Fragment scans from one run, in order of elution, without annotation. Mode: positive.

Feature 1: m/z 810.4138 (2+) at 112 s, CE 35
strong (>30%): 679.8709 680.5428 736.3650 737.1769 802.0063 1164.5465
medium (5-30%): 666.1053 681.5407 722.6345 788.0605 789.0388 793.0280 994.4616 1065.4875 1165.5234 1166.5452 1221.5265 1222.5244

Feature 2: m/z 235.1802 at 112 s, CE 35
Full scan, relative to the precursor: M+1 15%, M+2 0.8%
strong (>30%): 86.1020 87.0737 166.0591
medium (5-30%): 151.0860
weak (<5%): 194.9486 218.0813

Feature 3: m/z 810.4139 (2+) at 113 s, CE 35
strong (>30%): 680.0629 736.3690 737.0630
medium (5-30%): 666.0812 681.0602 722.3712 723.1012 787.7682 788.5182 793.2123 801.7338 802.4742 1065.5134 1164.4330 1165.4846 1166.4833 1221.5203 1222.4618

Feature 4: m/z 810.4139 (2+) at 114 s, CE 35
strong (>30%): 736.5571
medium (5-30%): 666.0997 679.8895 680.5673 722.4442 723.1035 737.5413 788.0652 789.0493 801.7299 802.4973 1065.4541 1164.4833 1165.5037 1221.4448
weak (<5%): 793.1085 1066.4790 1222.5210

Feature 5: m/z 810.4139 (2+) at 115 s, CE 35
strong (>30%): 680.0395 736.3818 737.0605 1164.4681
medium (5-30%): 666.0864 681.0663 722.6596 727.7169 788.0788 789.1243 793.5522 801.8983 994.4313 1065.4448 1165.5037 1166.5046 1221.5217 1222.5466

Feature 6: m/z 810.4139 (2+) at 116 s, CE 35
strong (>30%): 679.8881 680.5452 736.2918 736.9090 737.5675 801.7652 1164.4900
medium (5-30%): 665.7570 666.3888 681.5688 722.6024 788.0917 802.5947 1065.4441 1066.4263 1165.4888 1221.4602 1222.4113

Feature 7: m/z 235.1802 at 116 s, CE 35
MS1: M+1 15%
strong (>30%): 86.0553 87.0711 166.1420
weak (<5%): 151.0317 194.9424 218.0410

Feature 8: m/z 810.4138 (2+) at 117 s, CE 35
strong (>30%): 679.8591 680.4865 736.3381 737.1224 1164.4585
medium (5-30%): 666.1663 722.4927 787.8160 788.5026 793.1661 794.1285 801.7418 994.3956 1065.5071 1066.5344 1165.4805 1221.4900 1222.4921

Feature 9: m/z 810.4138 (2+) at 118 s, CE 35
strong (>30%): 680.1291 736.5977
medium (5-30%): 665.8178 666.4846 681.0921 722.6478 737.6021 787.8453 788.6541 801.9858 1065.4233 1164.4570 1165.4867 1221.4869 1222.6198
weak (<5%): 794.0040 994.3688 1066.4979

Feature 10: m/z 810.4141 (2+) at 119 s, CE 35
strong (>30%): 679.8259 680.4965 736.3452 737.0366
medium (5-30%): 665.8359 666.6684 722.5479 737.9822 788.0698 793.1873 801.7757 994.4062 1065.4441 1066.5076 1164.4419 1165.4835 1221.5453 1222.5588

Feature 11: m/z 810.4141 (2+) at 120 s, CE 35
strong (>30%): 680.0424 736.5927
medium (5-30%): 666.5283 681.0386 722.3129 723.0591 737.6061 787.8662 788.6306 793.9280 802.0705 1065.4310 1164.4883 1165.5239 1221.3898 1222.5039
weak (<5%): 665.8342 793.1574

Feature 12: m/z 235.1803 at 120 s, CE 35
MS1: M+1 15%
strong (>30%): 86.0702 87.0594 166.0570
medium (5-30%): 151.1309
weak (<5%): 217.9894 221.0523

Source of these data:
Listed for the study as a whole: Jatropha curcas, blank sample
Mass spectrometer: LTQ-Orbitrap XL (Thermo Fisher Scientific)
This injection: tissue: fruit; organism: Jatropha curcas; dev stage: stage 2; isolate: KDRI2022_SE15_JC0002
Data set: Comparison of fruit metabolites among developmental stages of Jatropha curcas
